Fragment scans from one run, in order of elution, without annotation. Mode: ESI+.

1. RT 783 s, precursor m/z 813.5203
mz	RelativeIntensity
86.096	3.1
184.074	100.0
185.078	9.3
411.339	3.0
519.291	15.3
520.303	7.0
535.285	14.6
536.292	2.9
811.611	3.6
813.514	91.3

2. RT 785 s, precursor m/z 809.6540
mz	RelativeIntensity
184.073	100.0
185.074	2.5
409.329	62.1
410.332	14.5
411.337	2.7
423.309	45.1
424.310	8.2
519.299	3.1
806.512	2.5
807.527	2.5

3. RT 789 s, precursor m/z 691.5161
mz	RelativeIntensity
269.137	4.8
339.290	5.4
353.233	15.1
354.239	5.2
355.265	8.3
395.260	4.8
409.256	28.6
410.262	4.5
689.499	16.6
691.513	100.0

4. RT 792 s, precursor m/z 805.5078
mz	RelativeIntensity
184.075	39.5
186.181	7.2
196.127	8.0
217.115	16.2
342.166	8.2
497.307	22.2
549.260	7.7
549.291	12.3
550.282	9.3
805.512	100.0

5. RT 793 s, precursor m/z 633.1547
mz	RelativeIntensity
223.068	5.8
227.043	5.0
287.006	6.6
301.059	7.1
356.068	5.4
357.068	7.7
358.067	5.7
361.024	5.1
519.405	6.5
633.151	100.0

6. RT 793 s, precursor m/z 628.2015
mz	RelativeIntensity
223.065	49.3
225.044	40.3
285.010	58.3
299.063	59.9
300.063	13.7
355.071	100.0
356.072	29.9
357.073	16.8
359.030	21.9
371.102	15.0

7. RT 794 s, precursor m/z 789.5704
mz	RelativeIntensity
184.073	21.6
185.079	1.7
337.274	1.9
357.279	1.7
358.282	1.5
397.270	7.1
415.283	5.6
416.283	2.1
611.471	1.1
789.562	100.0

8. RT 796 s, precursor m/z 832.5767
mz	RelativeIntensity
262.255	20.9
280.266	19.5
313.274	100.0
314.278	21.4
360.229	21.0
422.328	27.5
434.271	9.9
654.486	9.7
672.495	29.2
673.495	12.1

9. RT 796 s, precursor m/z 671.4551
mz	RelativeIntensity
335.185	41.3
336.189	7.2
337.281	5.1
357.274	4.4
391.153	3.8
391.208	28.6
392.210	4.3
668.454	4.0
669.456	6.3
671.447	100.0

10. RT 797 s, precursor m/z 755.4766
mz	RelativeIntensity
184.073	100.0
306.279	3.7
337.287	3.5
491.259	18.2
492.265	7.7
505.275	7.0
506.278	3.9
629.434	3.8
752.545	3.2
755.469	57.6

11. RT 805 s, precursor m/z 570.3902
mz	RelativeIntensity
182.051	100.0
194.050	26.4
196.064	24.4
250.114	36.3
284.297	6.5
311.295	8.1
502.320	15.4
503.326	8.6
514.326	19.6
515.322	8.4

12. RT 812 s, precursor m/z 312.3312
mz	RelativeIntensity
102.093	11.0
123.081	7.0
130.125	9.0
136.122	6.1
196.097	6.3
200.202	6.0
219.828	6.0
219.862	6.5
252.080	7.0
312.327	100.0

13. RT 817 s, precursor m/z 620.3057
mz	RelativeIntensity
460.224	8.2
461.232	9.5
475.994	7.2
477.989	11.9
533.254	7.7
540.006	32.5
558.017	10.5
561.286	100.0
562.288	38.9
593.278	16.7

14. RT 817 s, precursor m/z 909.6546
mz	RelativeIntensity
104.104	6.9
141.090	5.4
199.984	5.2
279.233	6.5
327.189	6.3
337.199	8.0
521.423	5.9
743.458	6.3
841.496	7.9
909.648	100.0

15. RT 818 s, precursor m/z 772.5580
mz	RelativeIntensity
142.088	8.6
184.071	12.8
185.073	3.3
313.272	23.5
314.280	7.1
335.264	3.5
362.306	100.0
363.310	24.3
769.499	5.4
770.484	4.7

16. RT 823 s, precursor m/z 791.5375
mz	RelativeIntensity
147.117	12.4
184.074	100.0
185.079	8.2
268.116	6.3
357.284	7.1
362.300	7.5
402.274	6.4
497.311	21.3
788.608	8.6
789.498	6.4

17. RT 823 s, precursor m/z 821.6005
mz	RelativeIntensity
117.092	6.6
184.074	9.7
237.107	5.3
283.016	5.9
317.202	4.5
331.204	4.3
357.057	4.4
485.278	4.4
560.509	6.2
821.591	100.0

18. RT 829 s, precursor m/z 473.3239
mz	RelativeIntensity
147.116	4.8
249.067	36.8
250.079	9.6
305.130	79.6
306.133	13.4
361.142	5.0
361.192	100.0
362.196	22.9
417.259	8.8
418.265	8.0

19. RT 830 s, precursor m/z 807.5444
mz	RelativeIntensity
109.104	7.9
133.098	9.9
135.118	12.2
147.118	7.7
184.074	100.0
233.193	7.9
307.228	35.8
335.258	62.2
336.264	19.3
567.443	9.4

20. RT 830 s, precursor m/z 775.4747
mz	RelativeIntensity
225.040	19.8
305.127	20.1
307.229	52.4
335.262	26.2
362.311	21.7
469.272	27.4
497.307	21.0
771.493	29.4
772.493	100.0
773.498	19.9

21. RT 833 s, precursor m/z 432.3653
mz	RelativeIntensity
151.076	26.4
152.083	7.3
163.113	5.3
164.084	25.9
165.089	6.1
173.098	5.7
177.090	8.0
189.091	14.4
191.107	100.0
192.112	13.0

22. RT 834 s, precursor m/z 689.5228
mz	RelativeIntensity
195.002	5.3
229.097	3.1
239.242	4.8
274.232	3.2
279.208	3.2
407.241	4.4
549.203	3.1
574.487	5.5
575.492	5.6
689.513	100.0

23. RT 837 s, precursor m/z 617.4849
mz	RelativeIntensity
335.217	63.3
336.220	39.8
339.252	43.6
393.968	35.7
415.969	27.5
455.987	35.0
477.992	29.2
540.003	100.0
558.015	39.3
615.443	25.4

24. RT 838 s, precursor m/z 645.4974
mz	RelativeIntensity
115.967	44.7
135.118	65.2
151.113	40.8
230.122	41.1
281.109	42.5
313.275	63.8
335.184	100.0
350.128	44.0
412.257	41.1
519.404	55.0

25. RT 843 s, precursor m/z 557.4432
mz	RelativeIntensity
107.053	4.8
157.097	6.4
162.139	5.4
171.114	5.8
196.114	5.2
197.082	5.6
203.176	6.7
265.909	4.8
266.113	5.0
557.439	100.0

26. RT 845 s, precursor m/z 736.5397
mz	RelativeIntensity
134.983	2.9
135.122	2.6
184.074	6.7
282.278	2.3
300.290	2.1
464.292	1.8
554.512	3.7
627.450	4.0
733.479	1.8
736.532	100.0

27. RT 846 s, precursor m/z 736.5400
mz	RelativeIntensity
184.072	0.9
282.276	0.8
320.257	0.7
482.311	1.2
554.510	0.7
555.515	0.6
574.484	0.9
621.487	0.7
627.461	1.1
736.534	100.0

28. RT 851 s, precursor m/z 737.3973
mz	RelativeIntensity
184.076	14.0
286.030	18.1
318.055	15.2
342.280	100.0
343.283	17.3
346.078	9.0
627.464	10.9
705.368	25.3
706.370	22.8
707.366	13.7

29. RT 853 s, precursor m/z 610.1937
mz	RelativeIntensity
167.058	33.6
182.053	24.2
239.095	65.8
285.010	75.6
299.063	63.0
300.063	18.7
355.073	100.0
356.070	35.2
357.060	18.5
418.997	18.3

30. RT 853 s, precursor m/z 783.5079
mz	RelativeIntensity
104.108	2.0
146.981	4.4
184.074	100.0
185.079	4.4
505.283	3.8
506.281	4.1
519.286	4.4
521.308	2.8
781.557	2.0
783.506	28.3

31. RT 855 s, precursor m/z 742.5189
mz	RelativeIntensity
245.226	13.3
262.253	100.0
263.256	17.1
414.214	20.0
516.473	18.8
534.488	13.1
608.421	16.1
627.464	19.0
738.544	16.1
739.543	44.6

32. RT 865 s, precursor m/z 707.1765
mz	RelativeIntensity
134.983	10.6
285.011	5.9
299.062	7.9
355.075	6.7
356.068	7.1
357.071	8.3
361.032	7.4
595.466	13.2
597.495	5.9
707.168	100.0

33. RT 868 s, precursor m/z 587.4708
mz	RelativeIntensity
95.086	35.4
107.087	28.5
135.117	35.9
161.133	29.0
261.222	26.7
309.244	35.2
335.259	26.2
558.020	25.9
569.455	30.3
587.464	100.0

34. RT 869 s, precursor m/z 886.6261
mz	RelativeIntensity
323.275	7.5
324.274	3.7
341.282	10.4
342.288	4.6
357.278	16.0
358.291	6.2
494.326	100.0
495.330	27.0
496.338	5.6
884.603	36.2

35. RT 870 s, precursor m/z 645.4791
mz	RelativeIntensity
137.062	33.1
147.115	20.8
163.115	21.5
203.182	20.1
231.174	40.3
277.181	73.7
278.184	23.9
329.161	21.4
333.206	100.0
389.233	49.5

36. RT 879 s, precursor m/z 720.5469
mz	RelativeIntensity
148.998	71.4
152.114	47.7
169.033	63.2
184.077	88.5
282.284	56.3
329.209	53.0
573.483	47.7
593.463	82.0
595.473	92.2
717.535	100.0

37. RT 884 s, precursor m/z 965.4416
mz	RelativeIntensity
292.166	4.1
321.169	4.0
335.263	7.8
519.297	17.6
520.301	4.1
797.407	4.0
797.518	100.0
798.431	4.3
798.523	36.4
799.519	10.6

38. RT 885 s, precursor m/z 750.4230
mz	RelativeIntensity
233.175	4.7
342.280	5.9
617.463	4.2
627.468	4.0
693.350	4.6
709.378	100.0
710.391	45.4
711.378	55.2
712.320	4.1
712.383	15.2

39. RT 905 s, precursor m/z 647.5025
mz	RelativeIntensity
107.087	33.1
113.022	34.5
167.113	36.5
229.206	42.0
284.820	38.9
291.117	35.4
313.270	68.7
335.217	73.4
347.183	58.9
391.242	100.0

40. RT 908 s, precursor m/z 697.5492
mz	RelativeIntensity
189.166	4.6
243.207	4.3
323.254	15.8
339.264	7.8
397.268	4.5
401.270	12.2
414.300	11.1
415.303	12.3
573.488	6.9
697.539	100.0

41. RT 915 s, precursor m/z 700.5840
mz	RelativeIntensity
252.271	9.3
256.263	4.1
264.271	100.0
265.274	21.1
282.279	14.1
401.264	6.0
520.506	7.6
573.477	6.7
574.496	4.6
682.562	4.4

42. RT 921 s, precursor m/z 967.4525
mz	RelativeIntensity
174.844	4.2
186.812	4.1
291.127	4.1
519.305	4.9
521.302	9.0
799.436	9.1
799.531	100.0
800.542	45.1
801.539	17.0
802.521	4.8

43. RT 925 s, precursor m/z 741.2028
mz	RelativeIntensity
167.056	39.1
225.044	25.0
239.096	36.2
281.051	16.8
299.063	100.0
300.064	23.0
344.977	19.2
359.030	48.6
360.030	16.0
415.037	25.5

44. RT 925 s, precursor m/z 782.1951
mz	RelativeIntensity
184.074	25.8
223.067	7.9
299.061	7.9
301.060	16.5
355.074	15.0
356.069	15.2
357.071	19.5
358.068	10.2
361.025	9.9
782.188	100.0

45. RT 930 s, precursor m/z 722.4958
mz	RelativeIntensity
439.202	15.0
495.268	100.0
496.274	25.7
551.329	84.0
552.328	30.2
607.394	68.2
608.395	24.7
663.446	40.3
664.458	17.5
685.435	37.8

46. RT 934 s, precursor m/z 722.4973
mz	RelativeIntensity
439.204	20.8
495.266	100.0
496.269	27.8
551.328	86.6
552.330	33.1
607.391	68.5
608.395	28.0
663.453	30.4
664.459	17.8
685.432	18.4

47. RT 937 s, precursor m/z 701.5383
mz	RelativeIntensity
401.266	100.0
402.277	31.2
417.259	19.0
573.472	21.4
575.497	11.5
593.442	14.1
641.509	23.0
642.504	12.1
699.507	16.8
701.529	83.2

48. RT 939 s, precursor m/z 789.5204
mz	RelativeIntensity
124.088	16.9
133.086	6.0
184.074	100.0
185.078	11.8
488.284	7.1
489.284	7.3
495.267	7.2
533.262	7.0
787.615	5.9
789.510	21.7

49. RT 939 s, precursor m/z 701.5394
mz	RelativeIntensity
323.257	5.2
401.268	100.0
402.270	17.3
403.271	3.8
573.488	3.6
574.488	3.0
599.495	2.9
641.514	2.6
699.530	2.9
701.533	72.7

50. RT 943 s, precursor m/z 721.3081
mz	RelativeIntensity
165.091	12.3
495.266	60.2
496.273	19.9
551.326	52.9
552.331	23.2
553.387	100.0
554.390	27.7
607.390	45.3
663.456	30.2
664.456	13.8

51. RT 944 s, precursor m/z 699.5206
mz	RelativeIntensity
301.247	4.5
321.241	48.2
322.241	14.1
401.205	6.4
401.266	100.0
402.273	30.0
403.273	5.6
573.487	7.3
597.485	5.8
699.516	86.3

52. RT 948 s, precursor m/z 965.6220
mz	RelativeIntensity
223.247	6.7
268.739	6.3
299.353	6.1
364.187	6.1
497.856	7.9
519.288	7.4
526.930	7.0
681.346	10.4
682.338	9.5
965.614	100.0

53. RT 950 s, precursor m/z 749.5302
mz	RelativeIntensity
121.104	42.6
175.136	44.2
277.183	73.6
278.177	56.9
493.269	100.0
494.282	60.4
497.309	90.9
589.446	40.6
709.367	41.7
710.379	54.4

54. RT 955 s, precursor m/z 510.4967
mz	RelativeIntensity
196.215	14.6
208.205	100.0
209.210	15.8
224.241	14.7
226.216	24.3
236.238	47.4
237.247	10.9
254.246	20.1
264.272	26.3
282.288	12.5

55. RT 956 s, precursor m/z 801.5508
mz	RelativeIntensity
209.090	3.1
313.276	3.6
337.273	3.2
365.196	3.1
521.251	3.8
521.308	35.4
522.309	12.5
523.286	3.4
523.317	3.1
801.549	100.0

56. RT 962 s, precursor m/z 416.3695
mz	RelativeIntensity
119.082	3.9
122.073	4.5
123.080	4.9
137.056	3.9
150.067	24.7
151.076	100.0
152.084	14.8
177.090	7.3
191.106	33.4
416.366	14.9

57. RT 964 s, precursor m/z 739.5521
mz	RelativeIntensity
117.094	7.3
229.195	6.5
304.264	10.2
306.280	20.7
461.290	44.1
462.289	11.4
598.786	6.6
625.448	6.5
637.526	7.2
739.546	100.0

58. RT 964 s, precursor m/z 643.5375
mz	RelativeIntensity
109.105	7.4
189.168	10.8
199.150	11.7
275.901	7.3
288.159	8.6
323.255	14.1
357.194	7.5
502.438	7.3
641.518	9.7
643.529	100.0

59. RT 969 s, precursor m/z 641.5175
mz	RelativeIntensity
203.180	11.5
213.093	10.2
230.186	11.0
237.220	12.7
321.246	31.6
323.253	23.4
357.240	12.1
365.265	18.7
366.264	9.7
641.514	100.0

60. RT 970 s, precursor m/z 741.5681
mz	RelativeIntensity
83.091	8.6
279.163	8.7
306.276	11.4
382.227	8.3
571.473	9.7
639.530	9.0
640.541	13.9
681.536	9.4
739.551	17.3
741.563	100.0

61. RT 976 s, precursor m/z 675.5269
mz	RelativeIntensity
277.242	5.5
295.269	6.7
321.241	22.3
322.246	8.4
377.267	100.0
378.272	18.2
573.492	4.9
672.524	12.7
673.523	5.7
675.518	41.9

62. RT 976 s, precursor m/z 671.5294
mz	RelativeIntensity
173.134	6.0
257.134	6.9
277.251	16.7
295.264	12.4
309.240	11.8
321.246	6.6
347.258	5.8
377.271	23.0
669.523	6.7
671.521	100.0

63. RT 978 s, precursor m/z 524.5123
mz	RelativeIntensity
111.117	4.2
202.131	3.7
203.001	4.3
223.059	5.0
252.269	11.9
264.271	100.0
265.270	18.1
282.282	14.3
295.150	4.8
387.785	3.9

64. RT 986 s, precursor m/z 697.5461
mz	RelativeIntensity
135.080	5.8
211.151	5.4
295.119	6.4
311.267	6.0
313.201	6.0
383.207	5.7
447.294	5.6
573.490	13.5
695.533	8.3
697.539	100.0

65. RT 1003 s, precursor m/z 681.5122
mz	RelativeIntensity
125.022	3.2
131.089	2.2
299.228	2.5
401.177	2.5
401.267	100.0
402.270	20.0
403.276	6.0
681.505	75.6

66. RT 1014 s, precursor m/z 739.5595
mz	RelativeIntensity
172.080	82.6
179.003	75.8
179.148	99.2
255.153	81.8
292.236	86.3
350.041	87.1
377.272	100.0
594.451	77.3
613.483	72.7
627.459	92.4

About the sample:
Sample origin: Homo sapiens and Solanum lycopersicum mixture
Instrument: maXis
Preparation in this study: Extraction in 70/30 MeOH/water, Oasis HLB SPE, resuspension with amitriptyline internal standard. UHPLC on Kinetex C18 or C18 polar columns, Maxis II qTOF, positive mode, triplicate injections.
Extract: 70/30 methanol/water, SPE Oasis HLB
Material: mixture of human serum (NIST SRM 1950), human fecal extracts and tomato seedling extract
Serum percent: 0
Data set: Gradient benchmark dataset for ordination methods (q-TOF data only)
